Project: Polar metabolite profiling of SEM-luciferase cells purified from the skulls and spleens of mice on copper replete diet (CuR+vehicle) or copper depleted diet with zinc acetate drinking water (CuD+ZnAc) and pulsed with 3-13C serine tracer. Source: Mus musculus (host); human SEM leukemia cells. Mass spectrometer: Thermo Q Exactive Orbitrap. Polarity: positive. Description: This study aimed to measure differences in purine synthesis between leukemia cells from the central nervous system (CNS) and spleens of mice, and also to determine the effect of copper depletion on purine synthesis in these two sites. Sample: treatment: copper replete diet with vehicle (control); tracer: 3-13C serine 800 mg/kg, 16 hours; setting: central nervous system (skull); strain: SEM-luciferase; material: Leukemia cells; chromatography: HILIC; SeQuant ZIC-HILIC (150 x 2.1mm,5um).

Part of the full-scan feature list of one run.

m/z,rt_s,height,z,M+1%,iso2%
74.096,3,2.1e7,-,-,-
124.086,4,5.0e6,-,-,-
74.096,37,1.5e7,-,-,-
124.086,37,7.2e6,-,-,-
124.086,43,4.8e6,-,-,-
74.096,50,1.3e7,-,-,-
128.953,55,3.6e6,-,-,-
74.096,79,1.1e7,-,-,-
124.086,84,1.2e7,-,-,-
128.953,89,4.0e6,-,-,-
144.927,90,2.3e6,-,-,-
904.562,100,4.4e6,1,50,21
790.530,100,2.2e6,1,54,-
788.513,100,1.9e6,1,54,-
752.526,104,2.3e6,1,57,19
786.568,105,6.0e7,1,50,-
810.568,105,4.4e7,1,50,26
808.553,105,2.9e7,1,51,-
788.582,105,2.5e7,1,46,12
806.537,105,1.1e7,-,-,-
832.553,105,7.9e6,1,57,-
834.568,105,7.9e6,1,53,-
836.585,105,6.8e6,1,52,-
796.588,105,5.5e6,1,55,18
794.573,105,4.6e6,1,62,-
768.521,105,3.7e6,1,49,-
766.505,105,2.5e6,-,-,-
744.556,105,2.1e6,1,53,-
757.524,105,2.0e6,-,-,-
854.539,105,2.0e6,1,55,-
858.570,105,1.9e6,1,62,-
84.508,105,1.9e6,-,-,-
744.520,105,1.9e6,1,51,-
87.399,105,1.9e6,-,-,-
436.316,105,1.7e6,-,-,-
783.540,106,1.7e7,-,-,-
785.556,106,1.5e7,-,-,-
768.557,106,5.1e6,1,50,-
557.161,106,4.8e6,1,34,-
706.504,106,3.8e6,-,-,-
830.537,106,3.6e6,-,-,-
730.504,106,2.8e6,-,-,-
772.589,106,1.7e6,1,51,-
766.541,106,1.7e6,1,56,-
807.541,108,5.9e6,-,-,-
391.264,108,3.6e6,-,-,-
780.521,108,3.1e6,-,-,-
746.572,108,3.0e6,1,52,16
442.011,108,2.2e6,1,25,-
760.552,110,7.1e7,1,48,13
782.537,110,3.3e7,-,-,-
758.537,110,3.2e7,1,49,-
784.552,110,3.2e7,-,-,-
732.520,110,2.5e7,1,46,20
399.228,110,2.3e7,1,19,3
703.541,110,1.8e7,1,50,18
457.277,110,6.4e6,1,19,-
444.282,110,5.3e6,1,22,-
311.173,110,4.6e6,1,19,-
756.521,110,4.5e6,-,-,-
356.226,110,3.6e6,1,18,-
468.945,110,3.3e6,1,18,-
701.525,110,2.7e6,1,48,-
472.310,110,2.4e6,1,27,-
718.540,110,2.3e6,1,48,-
746.535,110,1.9e6,1,43,-
831.541,110,1.9e6,-,-,-
393.266,111,2.0e7,1,24,4
421.294,111,1.0e7,1,25,-
376.240,111,9.6e6,1,21,-
449.322,111,6.2e6,1,27,-
434.287,111,3.8e6,1,23,-
646.366,111,1.9e6,1,30,-
558.314,112,1.8e6,1,26,-
602.339,112,1.7e6,1,37,-
514.288,113,1.7e6,-,-,-
124.086,116,1.3e7,1,6,-
648.345,120,9.1e6,1,31,11
400.320,120,7.4e6,1,26,-
524.337,120,6.6e6,1,34,-
692.372,120,5.8e6,1,35,13
696.404,120,4.7e6,1,32,9
496.309,120,4.6e6,-,-,-
377.214,120,2.3e6,2,32,-
522.322,120,2.2e6,-,-,-
264.071,120,2.2e6,1,22,31
379.229,120,2.1e6,2,40,-
740.430,120,2.1e6,1,35,-
780.426,120,1.8e6,1,35,-
358.184,121,7.7e6,1,22,-
357.219,121,2.2e6,2,40,-
564.325,122,2.1e7,1,28,6
608.350,122,1.5e7,1,29,7
652.377,122,9.0e6,1,33,8
74.096,122,6.8e6,-,-,-
244.184,122,6.5e6,1,18,-
736.399,122,3.3e6,1,40,-
426.334,122,1.8e6,-,-,-
421.236,122,1.8e6,2,38,-
544.299,122,1.7e6,1,37,-
520.299,123,2.6e7,1,25,4
604.319,123,1.2e7,1,29,8
226.177,123,1.1e7,1,14,-
648.224,123,4.1e6,1,36,11
289.239,123,2.8e6,1,20,-
459.041,123,2.7e6,1,28,-
560.293,126,1.3e7,1,27,5
372.291,126,3.2e6,1,24,-
149.059,126,2.1e6,-,-,-
476.277,127,2.7e7,1,24,5
516.268,127,1.1e7,1,25,-
472.246,127,7.7e6,1,25,-
212.162,127,2.0e6,-,-,-
500.276,127,1.7e6,1,29,-
432.254,128,2.7e7,1,20,3
251.179,128,2.3e6,1,12,-
343.279,128,1.8e6,1,21,-
85.076,129,2.4e6,-,-,-
98.071,129,2.2e6,-,-,-
253.094,129,2.0e6,-,-,-
124.086,130,8.9e6,-,-,-
388.234,131,2.6e7,1,18,3
238.095,131,3.3e6,-,-,-
371.208,131,2.2e6,-,-,-
344.211,133,2.5e7,1,15,2
428.223,133,5.1e6,1,19,-
327.187,133,4.6e6,1,17,-
847.222,133,3.0e6,1,46,-
384.203,133,2.2e6,1,15,-
180.101,133,2.0e6,-,-,-
300.190,134,1.2e7,1,14,29
112.086,134,1.0e7,-,-,-
283.165,134,8.2e6,1,16,-
73.076,134,7.0e6,-,-,-
140.081,134,3.8e6,-,-,-
163.097,134,2.3e6,-,-,-
122.071,134,2.2e6,-,-,-
328.219,134,2.2e6,-,-,-
97.076,134,1.8e6,-,-,-
288.207,134,1.7e6,-,-,-
224.080,137,3.5e6,-,-,-
239.144,138,9.9e6,1,11,-
256.169,138,2.3e6,-,-,-
284.197,139,1.7e6,-,-,-
196.096,141,2.4e6,-,-,-
192.159,142,8.6e6,1,10,-
195.122,144,1.1e7,1,9,-
240.176,145,2.0e6,-,-,-
260.178,147,3.0e6,1,14,-
114.091,147,2.8e6,-,-,-
98.071,151,2.2e6,-,-,-
124.086,152,2.0e7,1,7,-
268.952,152,3.0e6,-,-,-
151.096,153,4.1e6,1,8,-
138.091,153,1.7e6,-,-,-
130.086,154,4.4e6,1,6,-
221.107,161,3.0e6,-,-,-
246.164,164,6.7e6,1,12,-
472.886,166,2.4e6,1,14,15
204.121,169,2.3e6,1,12,-
153.065,169,1.8e6,-,-,-
123.055,170,1.8e7,1,6,-
878.848,172,3.7e6,1,38,35
440.917,172,2.1e6,-,-,-
873.893,173,4.5e6,1,37,33
112.086,173,3.5e6,-,-,-
473.980,173,2.9e6,1,19,14
450.907,176,3.0e7,1,16,13
466.878,176,1.1e7,1,17,18
846.876,176,4.5e6,1,36,28
836.885,176,2.2e6,1,32,21
482.876,176,1.8e6,1,21,-
232.150,177,2.4e8,1,12,1
477.920,177,6.8e6,-,-,-
130.158,178,8.2e6,-,-,-
124.086,178,7.6e6,-,-,-
74.096,178,5.0e6,-,-,-
445.952,181,1.7e8,1,16,12
410.918,181,2.8e6,1,17,17
841.920,181,1.8e6,1,39,-
73.076,183,4.5e6,-,-,-
185.091,183,3.0e6,1,12,-
448.950,184,3.0e6,1,10,-
112.086,185,3.5e6,-,-,-
144.981,185,2.5e6,-,-,-
197.128,189,2.2e6,1,12,-
648.427,198,8.8e6,-,-,-
74.096,200,2.6e6,-,-,-
647.424,203,1.8e7,-,-,-
649.431,203,2.1e6,-,-,-
220.115,207,4.2e7,1,10,1
180.086,207,2.7e6,-,-,-
218.135,208,1.3e7,1,10,1
130.158,213,9.2e6,-,-,-
74.096,213,4.4e6,-,-,-
241.150,213,3.4e6,1,15,-
83.060,213,2.6e6,-,-,-
136.061,214,2.9e6,-,-,-
124.086,215,3.2e6,-,-,-
129.104,215,3.0e6,-,-,-
114.066,222,1.0e7,-,-,-
136.061,222,3.4e6,-,-,-
130.158,223,8.4e6,-,-,-
121.083,224,9.3e6,-,-,-
103.054,224,2.8e6,1,11,-
166.085,228,1.5e8,-,-,-
129.104,228,7.1e6,-,-,-
124.086,228,3.3e6,-,-,-
114.066,229,1.4e7,1,5,-
117.084,229,5.7e6,-,-,-
120.080,230,1.1e8,1,9,-
74.096,230,2.4e6,1,7,-
255.037,230,1.9e6,-,-,-
289.045,231,1.7e7,1,12,-
176.113,231,1.7e7,-,-,-
167.089,231,1.6e7,-,-,-
172.105,231,1.9e6,1,5,-
118.065,232,2.7e6,1,10,9
175.109,232,1.7e6,-,-,-
132.101,235,2.5e6,-,-,-
121.084,236,7.9e6,-,-,-
338.327,237,6.6e6,-,-,-
74.096,240,2.1e6,-,-,-
810.949,247,9.2e6,1,67,20
339.329,247,1.7e6,-,-,-
413.983,248,1.3e8,1,16,8
86.096,251,1.3e7,-,-,-
255.037,252,2.2e6,-,-,-
378.949,252,1.9e6,1,18,-
137.045,253,5.2e6,1,11,-
130.158,255,1.1e7,-,-,-
809.946,256,2.7e7,-,-,-
118.086,258,9.8e6,-,-,-
76.075,259,2.5e6,-,-,-
144.981,261,2.8e6,-,-,-
204.121,262,1.9e8,1,10,1
86.096,262,2.2e7,-,-,-
130.158,262,1.1e7,-,-,-
132.101,263,9.4e7,1,0,-
255.037,266,1.9e6,-,-,-
345.070,267,2.2e7,1,21,3
301.037,268,4.6e6,1,12,4
133.105,269,6.6e6,1,7,-
124.086,269,3.1e6,-,-,-
814.902,270,1.4e7,1,38,-
76.075,270,6.1e6,1,4,-
434.910,270,2.7e6,1,20,-
148.060,270,2.1e6,-,-,-
74.096,270,2.1e6,-,-,-
162.075,271,1.9e6,-,-,-
124.086,274,7.1e6,-,-,-
118.081,274,3.9e6,-,-,-
139.118,275,1.5e7,-,-,-
92.110,275,2.7e6,-,-,-
193.154,275,2.3e6,1,9,-
194.084,275,1.8e6,1,13,-
86.096,276,1.8e7,-,-,-
418.938,276,1.0e7,-,-,-
816.900,276,3.3e6,-,-,-
118.079,277,1.9e6,-,-,-
119.089,278,4.0e7,-,-,-
124.086,278,3.0e6,-,-,-
118.052,282,2.1e6,-,-,-
118.120,283,2.1e6,-,-,-
263.068,284,2.2e6,-,-,-
118.086,285,8.6e8,1,6,-
119.083,285,3.6e6,1,10,-
124.086,286,5.8e6,-,-,-
235.161,286,4.4e6,1,12,-
118.082,288,5.0e6,-,-,-
118.091,288,2.6e6,-,-,-
133.031,292,1.3e7,-,-,-
176.139,292,6.0e6,1,10,-
102.127,292,3.3e6,-,-,-
120.065,296,7.0e6,-,-,-
150.058,298,8.6e7,1,0,5
188.070,298,5.7e7,1,12,-
205.095,298,4.8e7,1,12,-
133.031,298,1.7e7,1,7,-
104.052,298,4.5e6,-,-,-
138.048,298,2.9e6,-,-,-
146.059,298,2.8e6,1,12,-
102.054,299,3.8e6,-,-,-
159.091,299,1.7e6,1,13,-
156.071,302,1.1e7,-,-,-
151.061,302,5.2e6,1,7,-
138.048,303,3.1e6,-,-,-
130.158,307,1.2e7,-,-,-
74.096,307,2.1e6,-,-,-
88.112,308,2.0e6,1,7,-
185.091,316,3.6e6,-,-,-
120.065,319,1.3e7,-,-,-
102.055,323,1.3e7,1,5,-
130.158,324,2.7e7,1,8,-
148.096,328,4.9e6,-,-,-
74.096,328,2.2e6,-,-,-
104.070,332,2.7e6,1,5,-
130.086,334,8.2e6,1,7,-
72.081,344,6.9e6,-,-,-
124.099,347,2.5e6,-,-,-
178.122,347,2.2e6,1,14,-
88.112,348,2.3e6,-,-,-
72.080,349,8.1e6,1,6,-
836.886,349,2.0e6,1,38,-
74.096,351,2.0e6,-,-,-
72.080,354,7.2e6,-,-,-
241.150,354,5.4e6,1,14,-
102.127,355,1.6e7,1,7,-
122.084,356,7.6e6,-,-,-
116.067,357,2.5e6,-,-,-
72.080,359,6.1e6,-,-,-
158.153,359,5.7e6,1,10,-
116.066,360,2.9e6,-,-,-
122.084,361,9.3e6,-,-,-
70.065,364,8.6e6,1,7,-
118.074,364,2.1e6,1,7,-
83.060,365,1.9e6,-,-,-
117.067,365,1.8e6,-,-,-
230.182,367,7.6e6,1,13,-
116.067,367,2.5e6,-,-,-
88.112,369,4.6e6,-,-,-
124.086,369,3.3e6,-,-,-
74.096,370,2.8e6,-,-,-
194.047,370,1.7e6,1,10,-
116.070,371,4.8e8,1,6,-
478.145,371,3.0e6,2,51,-
378.120,372,1.2e7,1,18,-
122.084,372,9.2e6,-,-,-
116.074,374,3.4e6,-,-,-
321.115,374,2.2e6,-,-,-
116.076,374,1.7e6,-,-,-
229.150,375,2.5e6,1,14,-
90.091,375,2.0e6,-,-,-
170.092,376,7.0e7,1,8,-
145.099,376,3.1e6,-,-,-
115.039,376,2.7e6,-,-,-
263.068,377,6.0e7,1,12,2
245.059,377,1.8e7,1,10,-
123.043,377,1.3e7,-,-,-
119.049,377,6.8e6,1,9,-
182.080,378,1.4e8,1,10,-
136.075,378,3.3e7,1,10,-
165.054,378,3.2e7,1,11,-
192.108,378,1.5e7,-,-,-
285.048,378,9.4e6,1,11,-
147.043,378,7.5e6,1,9,-
74.096,378,3.3e6,-,-,-
174.084,378,3.1e6,-,-,-
118.065,378,2.0e6,-,-,-
145.099,379,3.6e6,-,-,-
444.124,379,2.9e6,1,25,-
74.096,384,3.7e6,1,6,-
161.091,386,2.2e6,-,-,-
162.112,388,4.6e8,1,8,1
160.133,388,2.5e6,-,-,-
371.094,388,2.0e6,1,24,-
83.060,388,1.8e6,-,-,-
113.107,390,1.9e6,-,-,-
162.117,391,1.9e6,-,-,-
146.117,392,1.1e8,1,8,-
130.158,392,3.7e6,-,-,-
162.119,392,2.7e6,-,-,-
162.105,393,2.6e6,-,-,-
163.109,394,1.7e6,-,-,-
721.473,395,1.9e6,-,-,-
88.112,396,1.5e7,-,-,-
385.109,396,9.3e6,1,24,6
124.086,396,6.7e6,-,-,-
166.052,399,4.7e6,-,-,-
104.070,399,3.4e6,-,-,-
175.107,403,4.0e6,1,8,-
74.096,405,3.5e6,-,-,-
166.052,409,9.3e6,1,6,5
444.354,409,2.6e6,1,24,-
104.070,411,1.4e7,1,4,-
247.052,414,5.4e7,1,7,2
269.032,414,1.4e7,1,8,-
810.101,414,2.1e6,-,-,-
362.104,414,1.9e6,1,15,-
98.984,414,1.8e6,-,-,-
318.991,415,2.5e7,1,11,8
173.020,415,2.9e6,-,-,-
322.998,416,4.1e6,-,-,-
122.081,419,2.7e6,-,-,-
192.049,421,1.4e7,1,7,-
130.158,428,7.5e6,-,-,-
276.135,432,4.6e6,1,13,-
292.000,433,1.2e7,1,8,1
333.022,433,3.1e6,-,-,-
247.134,438,2.7e6,-,-,-
73.076,438,2.5e6,-,-,-
112.086,438,1.8e6,-,-,-
332.061,438,1.7e6,-,-,-
235.088,439,1.3e8,1,9,1
647.424,439,5.9e6,1,50,-
148.096,439,3.9e6,-,-,-
205.066,441,1.8e6,-,-,-
120.065,442,1.9e7,-,-,-
191.102,442,9.1e6,1,7,-
204.042,444,2.5e6,-,-,-
